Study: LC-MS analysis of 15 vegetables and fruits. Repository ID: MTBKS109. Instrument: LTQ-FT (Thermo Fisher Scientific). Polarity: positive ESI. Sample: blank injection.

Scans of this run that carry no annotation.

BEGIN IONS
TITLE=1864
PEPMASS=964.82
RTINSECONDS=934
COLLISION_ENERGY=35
570.60 65
683.53 29
902.53 90
905.40 49
918.66 91
921.54 100
928.84 41
937.79 33
946.25 29
964.79 41
END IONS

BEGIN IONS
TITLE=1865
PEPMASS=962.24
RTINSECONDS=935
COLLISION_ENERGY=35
328.85 66
796.51 79
962.22 100
END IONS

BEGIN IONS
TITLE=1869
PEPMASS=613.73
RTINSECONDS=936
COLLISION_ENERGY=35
243.07 17
305.34 35
306.21 21
307.39 100
308.11 47
309.11 10
333.50 59
349.38 14
411.04 20
411.72 10
415.28 67
439.29 14
445.36 15
455.17 15
473.21 17
572.97 56
578.23 56
585.09 28
589.89 31
590.93 22
595.44 48
END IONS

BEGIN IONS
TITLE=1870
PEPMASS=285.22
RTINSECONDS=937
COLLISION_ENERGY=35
122.93 51
147.00 38
148.92 5
155.00 21
160.97 7
169.06 18
171.86 10
172.83 9
175.05 6
183.04 12
189.10 20
196.97 50
199.18 5
201.02 12
210.96 16
213.15 7
222.95 18
225.18 33
229.17 8
239.15 6
240.35 5
242.22 8
243.11 100
243.91 13
257.11 20
267.04 70
268.92 7
272.37 6
END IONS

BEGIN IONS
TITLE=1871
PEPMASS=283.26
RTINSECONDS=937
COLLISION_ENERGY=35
88.87 17
94.98 7
96.90 4
109.00 6
121.03 5
133.02 23
134.92 4
149.15 7
159.21 4
162.97 5
170.84 11
171.89 16
173.00 7
177.05 21
194.90 13
199.26 5
213.11 14
237.03 12
239.20 4
241.07 29
241.98 11
247.20 40
248.34 4
255.16 12
265.06 100
266.07 12
267.02 36
267.93 4
END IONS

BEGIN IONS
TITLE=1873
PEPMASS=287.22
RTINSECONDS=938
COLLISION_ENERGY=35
121.00 7
122.86 7
124.97 7
133.12 6
144.91 6
149.03 28
158.98 7
161.05 8
163.02 17
174.03 6
174.92 16
177.11 24
187.10 16
188.99 6
191.13 9
198.97 16
213.17 8
215.05 6
222.84 11
224.91 19
229.21 7
231.23 11
245.21 13
251.29 6
259.05 22
269.19 100
270.16 8
270.90 41
END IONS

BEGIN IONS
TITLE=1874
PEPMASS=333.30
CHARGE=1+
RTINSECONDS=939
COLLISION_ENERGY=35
111.01 5
115.03 4
116.90 38
123.01 3
124.95 4
138.95 11
140.86 23
150.93 13
152.92 5
174.87 4
180.91 4
193.10 100
198.39 11
199.14 15
204.82 4
227.08 3
255.18 7
257.00 28
270.96 4
277.23 4
287.24 8
291.79 28
292.94 3
294.94 6
296.98 8
305.27 19
314.91 38
315.70 3
END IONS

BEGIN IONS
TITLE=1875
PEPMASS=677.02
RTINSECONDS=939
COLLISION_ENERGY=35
338.16 76
351.12 53
353.45 91
409.29 83
411.63 48
517.61 66
596.90 78
658.46 89
659.68 100
END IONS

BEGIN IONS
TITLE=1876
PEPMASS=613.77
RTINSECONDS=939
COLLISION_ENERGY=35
221.01 31
265.25 24
305.55 47
306.39 8
307.32 100
308.33 21
315.24 23
322.95 23
344.84 16
349.47 14
352.99 10
415.29 58
455.05 32
473.20 9
508.57 10
523.37 7
569.61 73
596.23 55
613.75 30
END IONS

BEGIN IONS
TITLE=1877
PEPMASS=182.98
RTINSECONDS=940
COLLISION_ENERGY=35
104.91 3
141.81 100
164.88 3
END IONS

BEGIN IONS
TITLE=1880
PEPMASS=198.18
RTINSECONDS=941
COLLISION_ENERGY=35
66.84 14
68.83 50
70.84 13
71.88 15
78.78 19
80.87 60
82.93 96
84.90 10
85.92 17
92.90 45
94.94 48
96.79 100
99.94 28
104.86 9
105.83 11
106.89 61
108.84 11
111.00 28
113.96 33
120.99 48
123.52 13
124.83 20
127.97 23
135.05 19
138.14 11
163.06 21
169.99 9
180.00 22
END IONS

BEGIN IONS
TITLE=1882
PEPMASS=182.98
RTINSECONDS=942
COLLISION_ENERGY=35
104.95 2
141.84 100
164.94 4
END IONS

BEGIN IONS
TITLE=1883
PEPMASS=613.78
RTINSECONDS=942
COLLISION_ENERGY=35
189.79 27
221.08 25
255.20 12
264.73 11
265.58 19
305.30 55
306.43 39
307.29 100
309.24 15
327.17 24
349.45 31
397.09 54
414.67 20
415.34 18
455.07 66
473.11 12
572.87 35
589.44 22
593.65 15
595.79 22
613.68 59
END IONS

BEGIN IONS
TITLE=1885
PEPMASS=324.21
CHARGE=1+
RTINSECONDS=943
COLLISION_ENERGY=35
212.14 3
268.09 100
END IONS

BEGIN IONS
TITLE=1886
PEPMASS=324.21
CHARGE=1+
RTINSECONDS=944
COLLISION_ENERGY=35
212.09 3
268.09 28
269.18 100
307.04 5
END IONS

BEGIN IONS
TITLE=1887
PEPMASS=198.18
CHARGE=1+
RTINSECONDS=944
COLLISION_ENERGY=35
66.76 17
68.87 52
70.93 11
71.89 19
78.88 34
80.90 62
82.93 100
85.90 24
92.90 40
94.85 54
96.95 94
99.96 37
104.82 12
107.01 75
108.90 16
111.00 31
114.03 22
120.84 76
123.04 10
123.92 16
125.05 10
127.91 21
135.05 14
138.96 12
142.13 11
156.01 14
180.12 26
181.10 11
END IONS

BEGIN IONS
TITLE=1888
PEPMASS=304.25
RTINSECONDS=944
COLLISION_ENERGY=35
111.07 5
120.99 8
124.63 9
131.20 5
163.56 7
165.95 5
169.75 17
188.88 11
198.44 6
199.07 21
214.88 6
217.39 5
218.71 9
225.15 8
227.50 9
228.13 5
232.00 5
248.18 6
258.91 19
260.44 11
262.86 100
263.73 14
268.38 6
272.01 16
280.53 17
285.82 59
286.51 66
287.12 62
END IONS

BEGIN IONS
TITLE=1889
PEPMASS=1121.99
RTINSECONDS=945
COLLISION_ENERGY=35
442.24 3
566.97 3
677.92 4
746.95 3
764.12 2
766.00 8
778.04 14
779.63 4
790.21 8
858.06 3
869.64 2
878.08 30
879.13 6
889.99 21
969.92 2
989.97 100
990.83 12
1113.60 6
1121.95 38
END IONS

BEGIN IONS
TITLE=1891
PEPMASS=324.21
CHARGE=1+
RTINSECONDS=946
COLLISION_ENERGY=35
212.05 3
268.13 100
END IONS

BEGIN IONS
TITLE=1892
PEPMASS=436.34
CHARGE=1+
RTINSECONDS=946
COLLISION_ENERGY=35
148.95 4
390.96 100
394.91 4
END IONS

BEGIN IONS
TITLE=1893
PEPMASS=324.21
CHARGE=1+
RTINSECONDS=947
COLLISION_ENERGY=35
213.12 4
268.15 26
269.10 100
307.08 2
END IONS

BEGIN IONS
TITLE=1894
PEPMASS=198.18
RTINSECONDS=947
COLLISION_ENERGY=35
66.81 13
68.94 60
70.87 15
71.94 12
78.76 21
80.85 54
82.87 95
84.99 17
92.96 59
94.90 36
96.35 33
97.00 100
99.93 36
104.77 15
105.88 15
106.87 62
108.99 17
110.88 41
113.93 30
120.99 68
122.93 13
125.01 23
128.03 39
135.08 18
142.10 15
156.05 18
156.89 12
180.02 30
END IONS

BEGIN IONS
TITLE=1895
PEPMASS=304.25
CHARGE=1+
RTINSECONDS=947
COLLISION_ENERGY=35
120.78 4
131.19 5
150.87 3
159.90 5
166.03 3
171.71 5
182.88 5
198.88 9
216.90 4
218.68 3
232.10 7
245.92 10
248.17 4
249.15 3
258.69 12
262.80 64
269.31 7
273.16 3
274.98 4
276.85 7
280.26 8
280.95 7
285.46 6
286.25 39
286.92 100
288.06 3
289.41 4
304.12 6
END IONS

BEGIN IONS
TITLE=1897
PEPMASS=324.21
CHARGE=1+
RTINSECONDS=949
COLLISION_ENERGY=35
212.10 4
268.09 100
END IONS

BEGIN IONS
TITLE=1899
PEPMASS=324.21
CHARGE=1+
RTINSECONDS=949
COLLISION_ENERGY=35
213.06 2
268.10 31
269.13 100
283.55 2
307.01 4
308.30 2
END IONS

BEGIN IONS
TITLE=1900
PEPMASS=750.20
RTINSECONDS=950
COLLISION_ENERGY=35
331.21 29
385.01 74
559.36 61
668.32 37
722.35 100
END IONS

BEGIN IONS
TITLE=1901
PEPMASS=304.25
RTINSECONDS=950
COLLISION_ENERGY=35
98.73 4
105.11 4
130.92 4
169.27 6
171.07 5
176.96 6
179.07 4
191.10 15
198.98 13
205.74 5
208.96 4
212.77 8
218.01 6
228.25 5
237.11 9
246.19 5
257.98 9
258.86 9
259.94 7
262.85 73
263.70 13
268.04 15
268.92 8
274.38 4
280.81 28
285.62 12
286.28 59
287.03 100
END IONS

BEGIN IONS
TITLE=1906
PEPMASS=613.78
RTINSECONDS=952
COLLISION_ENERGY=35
196.81 5
221.30 5
265.02 6
281.04 11
305.25 30
306.40 13
307.27 100
309.47 9
393.36 19
397.17 20
409.00 7
415.35 19
427.58 19
483.89 4
485.30 14
486.58 11
501.28 9
516.80 6
523.50 4
548.95 10
554.31 20
570.56 13
575.86 9
578.66 8
587.64 7
594.23 10
596.42 29
613.65 5
END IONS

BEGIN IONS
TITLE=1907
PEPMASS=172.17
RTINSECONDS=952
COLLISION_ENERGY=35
84.94 3
88.88 6
115.89 4
125.83 5
130.86 100
143.98 4
153.92 26
155.00 3
END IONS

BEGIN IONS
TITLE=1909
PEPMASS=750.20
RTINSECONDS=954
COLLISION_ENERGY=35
633.47 15
658.59 14
692.78 36
695.51 14
729.61 20
731.48 22
750.56 100
END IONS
